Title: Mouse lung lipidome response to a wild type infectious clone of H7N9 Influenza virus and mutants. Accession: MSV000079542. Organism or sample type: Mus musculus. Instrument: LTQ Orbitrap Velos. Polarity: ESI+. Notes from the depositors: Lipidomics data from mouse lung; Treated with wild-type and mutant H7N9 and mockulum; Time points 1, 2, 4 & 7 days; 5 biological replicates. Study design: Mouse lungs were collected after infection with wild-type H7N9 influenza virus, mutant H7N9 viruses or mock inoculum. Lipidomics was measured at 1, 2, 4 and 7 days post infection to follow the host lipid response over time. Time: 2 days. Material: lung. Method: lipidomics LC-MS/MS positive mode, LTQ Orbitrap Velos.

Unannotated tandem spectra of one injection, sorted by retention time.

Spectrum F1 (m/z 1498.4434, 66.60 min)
897.5951 [100], 873.5391 [78],
879.6108 [41], 1481.0223 [37],
899.6365 [32], 898.5923 [22],
1376.2349 [22], 929.0862 [21],
923.7914 [18], 937.9358 [16],
896.4928 [15], 872.1803 [15],
1106.1289 [14], 1456.4843 [14],
597.2393 [13], 654.4674 [11],
1415.7346 [10], 875.6115 [7],
877.6089 [7], 1375.6108 [7],
895.6094 [6], 1216.8625 [5]

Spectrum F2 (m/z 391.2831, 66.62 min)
148.9856 [100], 279.1440 [98],
113.0814 [36], 261.0223 [21],
167.0038 [19], 71.0843 [13],
373.3966 [10], 233.1802 [3],
141.1069 [2], 280.0246 [2],
259.7781 [2], 333.3047 [1],
374.3188 [1], 331.2660 [1],
289.2339 [1], 355.3513 [1]

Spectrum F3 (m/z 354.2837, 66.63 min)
103.0600 [100], 175.0811 [68],
337.2729 [32], 266.9847 [17],
339.1201 [2], 175.7973 [1],
335.3188 [1]

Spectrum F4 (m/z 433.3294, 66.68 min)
275.0857 [100], 289.0867 [94],
141.0363 [61], 127.0526 [54],
320.8960 [47], 344.9939 [37],
322.9013 [30], 85.1107 [29],
293.1060 [27], 307.1153 [19],
415.3798 [19], 148.9518 [17],
99.0533 [15], 342.9965 [14],
344.0072 [12], 318.9228 [7],
210.9539 [6], 416.2599 [6],
321.8480 [3], 373.3844 [3],
208.8640 [3], 363.1442 [2]

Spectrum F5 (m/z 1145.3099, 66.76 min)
237.0794 [100], 238.0799 [20],
239.0758 [11], 223.0634 [8],
311.0987 [6], 163.0602 [2],
355.0715 [2], 359.0309 [2],
225.0437 [2], 149.0447 [2],
299.0661 [2], 224.0642 [1],
281.0518 [1], 1137.7295 [1],
356.0709 [1], 833.6843 [1]

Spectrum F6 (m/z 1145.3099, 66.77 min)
237.0534 [100], 311.1752 [37],
238.0483 [27], 355.0959 [26],
429.1468 [24], 371.2044 [19],
459.1790 [18], 239.1347 [17],
431.1692 [17], 312.1377 [15],
281.0557 [15], 609.3202 [14],
356.0892 [13], 535.2565 [13],
445.3006 [13], 341.1003 [12],
683.3284 [9], 607.2433 [9],
385.2255 [9], 757.2561 [9],
682.3528 [8], 446.2048 [7]

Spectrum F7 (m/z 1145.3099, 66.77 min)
237.0793 [100], 238.0800 [22],
223.0633 [13], 149.0445 [3],
311.0985 [3], 281.0522 [3],
225.0432 [2], 359.0284 [2],
224.0630 [2], 299.0616 [2],
163.0611 [2], 355.0702 [2],
207.0688 [2], 221.0804 [2],
341.0170 [1], 285.0105 [1],
935.3179 [1], 140.1009 [1],
782.0021 [1]

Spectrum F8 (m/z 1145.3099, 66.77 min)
237.0622 [100], 355.0997 [32],
311.0525 [32], 430.1148 [22],
238.0228 [21], 429.1791 [20],
281.1471 [18], 371.1565 [16],
340.9606 [14], 312.0876 [14],
445.2241 [14], 682.3130 [14],
756.1707 [14], 356.1215 [11],
372.1177 [11], 755.0963 [11],
681.1593 [11], 608.3082 [10],
459.2637 [10], 342.1017 [10],
385.1483 [9], 830.3704 [8]

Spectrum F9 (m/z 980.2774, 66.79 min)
299.0621 [100], 359.0289 [100],
355.0702 [93], 221.0845 [88],
149.0450 [83], 281.0515 [80],
225.0431 [64], 341.0183 [63],
415.0372 [42], 239.0951 [39],
285.0097 [35], 429.0893 [28],
344.9768 [20], 167.0555 [19],
400.9849 [10], 475.0038 [9],
418.9941 [7], 295.1036 [7],
266.9992 [6], 326.9655 [5],
147.0661 [5], 209.0114 [4]

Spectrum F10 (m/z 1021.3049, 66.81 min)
1004.0663 [100], 962.6431 [54],
1004.8843 [52], 934.3787 [28],
841.0441 [27], 948.0325 [26],
945.9954 [25], 839.8140 [25],
697.5735 [22], 560.7318 [19],
1005.6891 [18], 563.8260 [17],
366.7954 [17], 613.9110 [16],
656.9375 [16], 544.3355 [15],
723.6250 [13], 631.0525 [13],
614.6196 [13], 838.7083 [13],
909.0530 [12], 654.2800 [12]

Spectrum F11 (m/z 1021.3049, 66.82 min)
1003.3912 [100], 1004.1229 [58],
839.8605 [47], 838.7975 [42],
944.7360 [30], 945.7340 [28],
977.1578 [24], 957.8613 [23],
699.3524 [23], 783.6862 [22],
875.7968 [20], 641.5811 [20],
837.6019 [20], 887.8013 [18],
761.5118 [17], 923.9811 [15],
946.6989 [15], 684.7621 [15],
590.5598 [13], 561.3359 [12],
658.6733 [11], 815.7216 [11]

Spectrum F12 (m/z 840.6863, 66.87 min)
780.7068 [100], 823.7805 [62],
795.6925 [38], 781.7045 [37],
197.0473 [30], 655.6716 [29],
545.5374 [15], 597.5769 [12],
601.5347 [12], 543.5312 [11],
779.7595 [11], 599.6002 [9],
569.4908 [8], 793.6393 [7],
573.5597 [6], 805.7102 [6],
595.5385 [5], 777.6953 [5],
763.6266 [5], 656.6848 [5],
237.1502 [4], 822.8228 [4]

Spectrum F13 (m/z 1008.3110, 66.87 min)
503.2029 [100], 990.1272 [98],
477.5238 [67], 429.2275 [56],
949.8896 [48], 281.1383 [45],
963.3087 [41], 577.4286 [38],
801.8181 [32], 355.2241 [31],
951.2902 [30], 372.0925 [30],
946.2400 [28], 842.7466 [27],
575.5857 [26], 437.3640 [25],
879.6484 [22], 970.6556 [22],
920.8071 [21], 754.0923 [21],
790.7694 [21], 945.1315 [19]

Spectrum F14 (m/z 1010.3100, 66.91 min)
992.0050 [100], 429.0920 [36],
909.9790 [36], 505.1922 [33],
281.0608 [32], 993.0437 [30],
504.0616 [30], 756.8783 [23],
865.8984 [20], 503.1078 [18],
751.5356 [15], 782.7029 [14],
970.1239 [14], 463.7918 [11],
355.2849 [10], 922.9727 [9],
950.1874 [9], 281.7493 [8],
864.8004 [8], 266.9543 [7],
430.2706 [6], 375.2707 [6]

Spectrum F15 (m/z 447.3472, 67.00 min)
289.1031 [100], 141.0858 [66],
307.1897 [30], 85.0960 [17],
99.1136 [16], 431.1502 [8],
148.9892 [5], 287.2156 [1]

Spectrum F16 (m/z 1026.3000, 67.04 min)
1009.1113 [100], 1008.0428 [70],
837.6390 [43], 313.2578 [39],
770.8719 [33], 965.9337 [29],
783.6936 [27], 994.0831 [26],
968.9014 [22], 954.1659 [21],
593.3342 [17], 972.1537 [16],
373.2010 [16], 937.9113 [15],
978.6609 [13], 281.0563 [11],
925.1473 [9], 805.7122 [9],
966.8530 [8], 625.4717 [8]

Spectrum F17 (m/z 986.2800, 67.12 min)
149.0450 [100], 361.0265 [65],
221.0852 [60], 301.0597 [60],
357.0678 [51], 223.0814 [49],
343.0166 [47], 151.0417 [40],
225.0434 [39], 227.0405 [39],
299.0609 [39], 362.0287 [39],
283.0493 [37], 222.0857 [32],
282.0520 [31], 359.0605 [31],
363.0255 [29], 239.0943 [29],
241.0923 [28], 360.0286 [26],
358.0679 [26], 356.0715 [26]

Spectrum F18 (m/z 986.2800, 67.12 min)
431.0580 [100], 507.1583 [92],
283.0539 [82], 505.0915 [75],
432.0400 [74], 433.0269 [71],
280.9901 [61], 506.1242 [59],
281.9882 [51], 357.0330 [49],
969.2250 [43], 430.0881 [40],
283.9689 [35], 357.9883 [34],
342.9655 [34], 429.1117 [30],
434.0147 [28], 508.1146 [27],
355.0250 [22], 356.0092 [22],
509.1132 [21], 285.0217 [21]

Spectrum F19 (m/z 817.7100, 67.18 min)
184.0735 [100], 185.0771 [15],
186.0779 [5], 125.0000 [4],
104.1073 [1]

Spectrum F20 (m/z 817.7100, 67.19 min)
184.0039 [100], 799.7498 [18],
184.9656 [16], 798.7843 [7],
185.9446 [4], 800.6528 [3],
576.5097 [1]

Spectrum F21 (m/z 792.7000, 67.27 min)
775.6868 [100], 603.5255 [54],
493.4244 [46], 521.4653 [42],
520.4376 [42], 494.4152 [41],
495.4090 [37], 575.5127 [35],
492.4383 [32], 602.5636 [32],
574.5394 [25], 547.4733 [21],
549.4990 [21], 548.5192 [18],
774.7216 [17], 519.4554 [16],
546.4855 [14], 757.6835 [12],
491.4435 [12], 651.5612 [8],
601.5238 [6], 577.5687 [6]

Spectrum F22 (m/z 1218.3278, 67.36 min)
355.0291 [100], 311.1500 [65],
429.1721 [58], 503.0822 [57],
281.0340 [53], 430.1990 [52],
608.3183 [52], 607.2551 [49],
341.0855 [46], 312.1177 [43],
460.2444 [42], 1186.4639 [40],
904.3026 [35], 755.6023 [29],
534.2532 [29], 519.1804 [28],
459.1624 [26], 756.3513 [24],
445.0830 [24], 754.5947 [23],
266.9879 [23], 504.0369 [20]

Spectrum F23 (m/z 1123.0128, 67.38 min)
1105.0311 [100], 1106.0391 [85],
1066.4348 [28], 1078.0244 [25],
1063.9869 [25], 1065.0588 [24],
948.9403 [22], 851.7623 [22],
1087.8297 [22], 1061.1389 [21],
1072.9524 [20], 1017.9192 [20],
1079.1576 [17], 1045.0651 [17],
788.4606 [16], 868.7218 [16],
1021.3430 [16], 1034.2863 [15],
1037.6461 [14], 520.4498 [14],
929.0074 [14], 526.4993 [14]

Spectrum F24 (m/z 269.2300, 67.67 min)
213.1628 [100], 251.2314 [80],
175.1967 [50], 189.1383 [37],
173.1242 [32], 199.1199 [30],
227.1302 [29], 159.1770 [28],
233.2895 [28], 93.1068 [26],
109.0374 [24], 187.1740 [23],
163.1250 [21], 185.1649 [20],
149.1310 [17], 119.1003 [17],
123.1268 [16], 241.2202 [16],
161.1706 [15], 133.0450 [15],
171.1967 [14], 135.0752 [14]

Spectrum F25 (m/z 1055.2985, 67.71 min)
149.0451 [100], 221.0843 [81],
299.0622 [73], 225.0431 [66],
281.0513 [56], 285.0098 [56],
359.0286 [41], 239.0948 [40],
341.0182 [32], 355.0702 [28],
344.9749 [23], 300.0631 [21],
167.0556 [20], 282.0514 [17],
286.0096 [17], 301.0600 [16],
222.0848 [15], 356.0697 [15],
357.0671 [14], 287.0077 [14],
361.0266 [13], 360.0283 [13]

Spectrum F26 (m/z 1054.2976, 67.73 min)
355.0703 [100], 221.0845 [69],
299.0622 [68], 149.0451 [64],
359.0293 [56], 281.0516 [53],
225.0432 [44], 341.0184 [36],
239.0952 [33], 285.0100 [31],
415.0373 [27], 344.9765 [15],
167.0555 [13], 429.0883 [12],
400.9851 [10], 418.9958 [7],
266.9996 [5], 147.0656 [5],
207.0318 [4], 475.0043 [4],
326.9660 [3], 295.1039 [3]

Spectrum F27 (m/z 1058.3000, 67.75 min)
149.0450 [100], 221.0845 [95],
357.0682 [81], 299.0621 [79],
355.0702 [75], 225.0431 [63],
356.0710 [53], 281.0516 [49],
301.0589 [48], 239.0950 [45],
359.0297 [41], 361.0269 [39],
300.0627 [35], 283.0489 [33],
223.0810 [32], 285.0106 [32],
360.0299 [32], 222.0856 [30],
341.0184 [28], 343.0162 [26],
282.0516 [25], 151.0418 [24]

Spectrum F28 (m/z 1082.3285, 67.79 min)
1065.1235 [100], 429.0891 [64],
506.3911 [47], 1038.2999 [44],
1041.1544 [42], 1022.8098 [41],
281.0697 [37], 998.7839 [28],
854.9739 [27], 430.3417 [25],
1066.0981 [25], 951.6543 [24],
882.8575 [23], 912.0050 [23],
997.7081 [23], 878.5924 [22],
872.7217 [22], 509.2917 [21],
594.1810 [21], 820.6407 [20],
282.0596 [19], 1009.8467 [18]

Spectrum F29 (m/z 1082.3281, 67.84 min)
1064.1354 [100], 1046.5250 [50],
355.0919 [48], 1065.0577 [47],
808.6134 [39], 503.2849 [36],
1020.2955 [29], 703.5388 [29],
429.1376 [29], 829.3972 [28],
341.0791 [25], 535.2664 [19],
281.1788 [18], 1010.3409 [15],
1049.6636 [13], 639.6401 [13],
621.7581 [12], 994.7793 [12],
837.8654 [11], 917.4670 [11],
385.4187 [11], 798.8564 [11]

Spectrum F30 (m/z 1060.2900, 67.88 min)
1060.3044 [100], 357.1262 [92],
358.0883 [60], 356.0921 [52],
355.0817 [46], 283.0148 [45],
431.0701 [43], 359.1022 [36],
432.1262 [35], 281.0898 [33],
433.1084 [33], 507.2047 [32],
430.1102 [28], 506.1353 [24],
282.0294 [24], 505.1804 [23],
1043.3762 [20], 343.1057 [15],
508.2220 [15], 429.1487 [15],
434.1879 [15], 342.0874 [14]

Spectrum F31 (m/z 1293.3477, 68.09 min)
237.0794 [100], 1158.0648 [18],
238.0789 [17], 1235.9769 [12],
223.0640 [12], 1053.8140 [9],
1092.3661 [8], 1205.3383 [8],
740.1926 [7], 310.3083 [7],
856.5836 [7], 441.8654 [6],
589.6951 [6], 952.7116 [6],
127.8980 [6]

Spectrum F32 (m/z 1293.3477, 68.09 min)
355.0945 [100], 1276.2700 [96],
979.2056 [93], 311.0340 [77],
445.0901 [76], 356.1671 [73],
503.1341 [73], 683.2463 [72],
281.0401 [64], 312.1558 [63],
431.2504 [59], 371.1295 [59],
1261.3464 [58], 905.2769 [55],
430.1226 [54], 341.0219 [51],
429.1341 [50], 459.3111 [47],
755.2772 [45], 460.2363 [40],
1263.4294 [39], 681.3235 [39]

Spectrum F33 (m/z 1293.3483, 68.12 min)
237.0791 [100], 238.0798 [21],
1156.9768 [12], 223.0636 [10],
1183.6741 [9], 767.9794 [6],
612.0621 [6], 420.2719 [6],
666.3350 [6], 281.0499 [6],
104.1368 [5], 128.0231 [5],
103.9039 [5], 386.9309 [5],
300.6875 [5], 419.2108 [5]

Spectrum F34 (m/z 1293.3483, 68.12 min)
978.3264 [100], 1261.5510 [85],
355.0858 [67], 340.9822 [67],
904.3121 [55], 312.0878 [55],
429.0863 [52], 1275.2657 [52],
503.0257 [51], 459.3054 [47],
385.2161 [46], 903.4744 [44],
682.3046 [44], 445.1617 [42],
607.0382 [37], 1232.7412 [35],
829.1733 [32], 281.1413 [31],
1233.3771 [31], 608.2837 [31],
356.2038 [27], 756.3230 [26]

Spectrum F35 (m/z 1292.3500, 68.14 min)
355.0935 [100], 311.0792 [81],
429.0754 [78], 607.1635 [46],
503.0705 [42], 903.2041 [39],
681.2563 [39], 371.1089 [38],
1274.4697 [37], 340.9771 [33],
829.3325 [33], 977.3087 [31],
280.9646 [30], 445.1159 [26],
1232.4022 [25], 1259.4197 [25],
1260.2749 [25], 755.2888 [23],
459.1656 [21], 385.1180 [21],
325.0169 [16], 1204.2352 [16]

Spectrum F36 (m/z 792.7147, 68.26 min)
521.4999 [100], 547.5168 [91],
519.5389 [47], 493.5038 [42],
575.5438 [40], 495.5061 [40],
549.5009 [29], 775.7112 [25],
603.5692 [16], 548.2346 [4],
522.2325 [4], 263.2494 [2],
577.5378 [2], 494.2183 [2],
520.5717 [2], 757.6757 [2],
550.2589 [1]

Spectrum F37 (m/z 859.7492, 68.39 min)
842.8165 [100], 841.9794 [39],
603.5758 [16], 604.5647 [14],
576.6624 [13], 560.4922 [11],
573.5240 [9], 562.5115 [9],
718.5955 [8], 843.4397 [8],
563.6071 [8], 799.6582 [7],
601.5491 [7], 564.5341 [7],
602.7539 [7], 824.9824 [7],
577.5463 [7], 559.5950 [6],
605.5543 [6], 823.7496 [6],
523.5095 [6], 632.6717 [5]

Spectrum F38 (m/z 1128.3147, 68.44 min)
355.0700 [100], 221.0843 [87],
359.0288 [77], 299.0619 [74],
149.0450 [68], 225.0430 [62],
281.0513 [56], 341.0182 [49],
239.0949 [42], 285.0097 [38],
415.0368 [24], 429.0887 [20],
344.9765 [17], 400.9847 [16],
167.0554 [14], 418.9968 [8],
266.9998 [6], 147.0654 [6],
295.1022 [5], 207.0328 [5],
475.0030 [5], 209.0113 [4]

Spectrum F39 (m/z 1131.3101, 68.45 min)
221.0842 [100], 149.0449 [95],
225.0429 [79], 299.0623 [77],
355.0700 [73], 359.0284 [67],
356.0708 [57], 281.0510 [51],
239.0947 [51], 341.0180 [43],
285.0099 [37], 300.0619 [35],
357.0670 [35], 360.0285 [32],
222.0844 [32], 361.0270 [29],
342.0193 [27], 343.0151 [26],
282.0515 [26], 223.0801 [25],
226.0434 [22], 301.0580 [22]

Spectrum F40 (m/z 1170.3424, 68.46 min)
1152.3729 [100], 1153.2867 [39],
1138.9392 [29], 1111.2166 [21],
1135.6696 [20], 1054.2448 [20],
784.3877 [20], 979.7815 [17],
841.8759 [17], 1106.4790 [17],
968.2062 [16], 856.8571 [16],
1029.1914 [15], 882.6029 [14],
1077.8246 [14], 1093.1305 [14],
983.3807 [14], 756.7115 [13],
1134.2456 [13], 846.7920 [13],
831.6984 [12], 879.9930 [11]

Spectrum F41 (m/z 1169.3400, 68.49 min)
1109.0109 [100], 1124.0980 [85],
1151.0579 [76], 1002.7499 [69],
1136.8235 [57], 1107.3308 [57],
1084.9979 [52], 653.6371 [44],
596.8999 [43], 684.7906 [42],
986.8596 [40], 997.6783 [37],
726.7537 [33], 1152.9445 [32],
370.1887 [31], 1086.8252 [31],
1152.0002 [29], 809.9807 [28],
697.5413 [27], 1108.1715 [26],
558.3258 [25], 819.6377 [25]

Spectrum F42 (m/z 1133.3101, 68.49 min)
149.0450 [100], 221.0845 [93],
357.0677 [66], 225.0431 [63],
355.0703 [62], 356.0713 [55],
361.0265 [51], 299.0623 [50],
359.0298 [49], 301.0594 [42],
360.0299 [40], 281.0515 [40],
285.0096 [38], 223.0812 [37],
222.0848 [37], 239.0951 [37],
300.0625 [36], 283.0489 [33],
358.0681 [32], 282.0514 [30],
151.0418 [28], 341.0177 [28]

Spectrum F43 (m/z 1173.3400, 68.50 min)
355.1696 [100], 1113.2035 [63],
921.5649 [46], 356.0564 [40],
371.1567 [32], 640.4886 [26],
1050.2885 [25], 1068.1793 [25],
825.6239 [23], 520.2388 [22],
341.0102 [22], 1155.8019 [22],
924.1252 [21], 902.9805 [19],
1092.4116 [19], 429.2164 [18],
1156.4182 [17], 1150.5396 [17],
919.7335 [16], 563.3820 [16],
427.4842 [16], 848.9229 [16]

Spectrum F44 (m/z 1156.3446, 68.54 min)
1138.1954 [100], 355.0522 [81],
429.0772 [60], 1139.2296 [58],
1096.1901 [54], 341.0606 [49],
280.9644 [34], 1121.1459 [31],
267.0179 [25], 1120.3738 [25],
950.4260 [23], 1111.5166 [20],
503.0587 [19], 1090.8054 [17],
1097.9009 [16], 1115.6160 [15],
978.2720 [13], 1001.3605 [13],
981.9484 [13], 952.3656 [12],
686.1940 [12], 711.6428 [12]

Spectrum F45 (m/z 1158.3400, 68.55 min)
429.2476 [100], 1141.3518 [75],
1140.2063 [67], 355.1472 [61],
1095.7502 [56], 1123.0972 [46],
908.0239 [42], 341.0351 [39],
1086.2393 [38], 503.1166 [37],
687.8542 [32], 547.5549 [31],
867.2036 [30], 1127.9204 [29],
325.1067 [27], 504.4507 [27],
399.2599 [27], 431.1228 [27],
1009.0984 [26], 543.6267 [26],
356.9530 [25], 850.6993 [23]

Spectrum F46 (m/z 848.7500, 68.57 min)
569.5231 [100], 831.7904 [97],
595.5213 [93], 621.5388 [52],
576.6545 [29], 550.5479 [22],
575.5472 [22], 549.5432 [21],
577.5886 [20], 567.5079 [16],
551.5466 [14], 547.5563 [14],
548.5826 [13], 603.5750 [13],
623.5361 [13], 574.5281 [11],
602.5924 [10], 573.5411 [10],
601.6359 [9], 813.8578 [8],
599.5792 [6], 604.5557 [6]

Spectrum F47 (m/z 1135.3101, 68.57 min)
149.0451 [100], 221.0847 [95],
357.0682 [85], 358.0687 [61],
361.0267 [61], 223.0811 [59],
301.0595 [59], 225.0435 [53],
356.0710 [50], 222.0852 [50],
151.0419 [49], 355.0712 [45],
343.0171 [45], 299.0623 [45],
227.0400 [44], 283.0491 [43],
360.0304 [39], 359.0360 [39],
362.0267 [38], 239.0952 [37],
285.0101 [37], 359.0587 [37]

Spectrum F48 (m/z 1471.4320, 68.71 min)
1422.5455 [100], 1421.7638 [53],
1200.3661 [11], 897.3693 [8],
385.1649 [6], 755.3437 [5],
1134.1311 [4], 977.8616 [4],
599.5992 [4], 682.1958 [3],
910.8467 [3], 1453.5929 [3],
723.5481 [2], 877.3562 [2],
1309.3228 [2], 356.2068 [2],
963.9884 [1]

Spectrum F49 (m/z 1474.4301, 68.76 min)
1425.5195 [100], 1201.5688 [14],
964.8915 [12], 1203.2697 [11],
601.7600 [9], 599.4462 [9],
855.6941 [7], 1423.0319 [6],
857.7910 [5], 627.7438 [4],
875.6229 [4], 1414.4167 [3],
873.6588 [2]

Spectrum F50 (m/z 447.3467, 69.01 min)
289.0691 [100], 141.0694 [67],
307.1351 [29], 85.0636 [19],
99.0847 [17], 431.0549 [7],
148.9617 [6], 429.3009 [1],
83.1082 [1]

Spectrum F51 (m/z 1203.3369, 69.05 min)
221.0845 [100], 149.0450 [86],
299.0621 [78], 359.0288 [75],
355.0703 [71], 225.0431 [71],
281.0514 [66], 341.0180 [53],
285.0099 [41], 239.0950 [40],
356.0706 [31], 360.0294 [30],
300.0623 [25], 415.0373 [23],
222.0849 [21], 167.0553 [21],
282.0518 [19], 344.9774 [18],
342.0186 [17], 226.0430 [13],
416.0359 [13], 429.0880 [12]

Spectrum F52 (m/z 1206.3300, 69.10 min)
431.0200 [100], 430.1033 [69],
429.0854 [58], 355.0769 [57],
357.0909 [55], 356.0078 [51],
505.0889 [43], 280.9700 [43],
432.0989 [38], 340.9822 [38],
282.9075 [37], 506.1706 [36],
342.0609 [35], 1173.4049 [31],
504.0515 [30], 1189.2316 [30],
503.0755 [30], 343.0358 [25],
266.9734 [20], 284.0188 [17],
281.9084 [17], 358.9568 [15]

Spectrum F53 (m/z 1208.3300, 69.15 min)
431.0933 [100], 432.0708 [77],
357.0446 [69], 430.0760 [62],
281.0093 [51], 355.1053 [51],
1175.2949 [48], 433.0477 [47],
283.0274 [47], 358.1656 [47],
507.1707 [44], 429.0885 [42],
505.1718 [39], 356.0871 [37],
343.0287 [37], 282.0170 [36],
506.1163 [36], 341.0662 [33],
1191.4122 [32], 359.0467 [23],
503.0975 [22], 344.0443 [21]

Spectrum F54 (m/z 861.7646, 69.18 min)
844.7999 [100], 564.5033 [25],
563.5209 [17], 562.5861 [13],
575.5224 [13], 589.5786 [11],
843.8044 [11], 601.6107 [10],
576.4720 [10], 602.5366 [10],
826.9003 [9], 588.6196 [9],
590.5399 [8], 523.4910 [8],
561.5745 [8], 560.5740 [6],
604.6306 [6], 565.6122 [6],
525.4600 [5], 603.5997 [5],
577.5440 [5], 574.5023 [4]

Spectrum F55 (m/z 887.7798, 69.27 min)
870.8328 [100], 589.6012 [20],
590.6744 [18], 869.8822 [11],
601.5865 [10], 602.6398 [10],
588.6643 [10], 600.7240 [9],
852.8893 [7], 587.6555 [5],
631.5786 [5], 614.7166 [4],
592.6733 [4], 616.7335 [4],
604.7078 [3], 577.7064 [3],
549.6450 [3], 598.6240 [3],
575.6307 [3], 591.6559 [3],
599.6146 [3], 578.5880 [3]

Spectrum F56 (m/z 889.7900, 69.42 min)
872.7480 [100], 590.6115 [28],
618.6539 [28], 854.8256 [25],
589.5764 [15], 592.5460 [14],
617.5708 [13], 576.5461 [11],
575.6025 [7], 591.5108 [7],
602.6892 [7], 616.6261 [6],
574.6871 [6], 601.6389 [6],
871.7689 [5], 829.8431 [5],
573.8042 [4], 615.5090 [4],
611.6254 [3], 550.6537 [3],
572.9700 [3], 609.5641 [3]

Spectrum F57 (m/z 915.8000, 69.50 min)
898.7576 [100], 616.6146 [21],
618.5671 [17], 615.6649 [9],
617.6593 [9], 880.9470 [9],
855.9081 [9], 602.5798 [8],
897.2778 [6], 601.6566 [5],
856.8960 [5], 575.6801 [4],
600.5845 [4], 604.6583 [4],
603.6106 [3], 659.6561 [2],
576.6577 [2], 573.6866 [2],
635.5021 [2], 880.0050 [2],
599.6558 [1], 899.7283 [1]

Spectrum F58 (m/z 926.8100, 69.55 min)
909.9027 [100], 909.0820 [33],
603.5835 [20], 604.6296 [20],
605.6947 [19], 602.5641 [17],
628.6355 [13], 629.5601 [13],
881.9722 [11], 601.5942 [11],
606.8636 [11], 577.5931 [11],
626.8840 [8], 578.6080 [8],
627.8218 [7], 599.6582 [7],
653.5520 [6], 813.9969 [6],
600.5259 [6], 625.7169 [5],
651.7140 [5], 607.5908 [5]

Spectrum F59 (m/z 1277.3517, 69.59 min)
355.0600 [100], 429.1141 [100],
340.9941 [50], 356.0745 [49],
431.0818 [47], 281.0127 [46],
430.0634 [46], 357.1126 [42],
503.2405 [38], 504.1643 [35],
505.1656 [25], 1245.2697 [18],
282.1014 [18], 341.9820 [16],
502.5889 [16], 343.0595 [13],
267.0071 [13], 325.0473 [11],
326.9221 [10], 1244.3508 [10],
282.9963 [10], 325.9873 [8]

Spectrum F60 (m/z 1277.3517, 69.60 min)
355.0491 [100], 429.0762 [83],
430.0739 [54], 281.0189 [47],
503.0681 [40], 340.9714 [40],
356.0202 [30], 504.0738 [29],
1244.1863 [15], 342.0105 [14],
282.0417 [12], 324.9753 [11],
577.1182 [10], 326.9948 [8],
266.9969 [8], 326.0061 [7],
1022.2729 [6], 369.1742 [5],
1020.9261 [5], 415.0950 [4],
799.3469 [4], 416.0980 [4]

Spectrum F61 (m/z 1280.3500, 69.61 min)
354.9952 [100], 357.0359 [83],
431.0611 [80], 429.0528 [76],
355.9962 [61], 281.0103 [52],
430.0353 [50], 432.0474 [44],
505.1360 [41], 506.1053 [31],
504.1799 [31], 341.0292 [30],
343.0079 [29], 282.9869 [29],
281.9498 [28], 342.0719 [27],
1247.2456 [26], 503.1140 [25],
326.9944 [20], 1246.5275 [20],
267.0454 [15], 1263.2177 [13]

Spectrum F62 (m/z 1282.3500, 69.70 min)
431.1594 [100], 357.1065 [91],
355.0178 [84], 356.0273 [68],
429.0989 [57], 505.1325 [56],
432.0884 [53], 282.9677 [47],
506.0923 [43], 430.1569 [43],
341.0444 [41], 358.0295 [41],
281.0370 [39], 433.0935 [39],
343.0225 [38], 507.1047 [38],
359.0699 [35], 504.2016 [32],
281.9975 [31], 1249.4087 [30],
342.0348 [24], 1248.5635 [21]

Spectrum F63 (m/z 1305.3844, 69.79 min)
1287.8422 [100], 357.0077 [75],
1215.8495 [73], 769.2433 [57],
1245.7772 [54], 449.4275 [54],
1225.3694 [53], 1275.9366 [49],
625.3372 [49], 1231.6826 [48],
1262.3048 [48], 1118.2308 [44],
735.9888 [43], 313.2956 [41],
473.2092 [35], 1064.0374 [30],
355.7029 [27], 266.9305 [23],
1247.4602 [15]
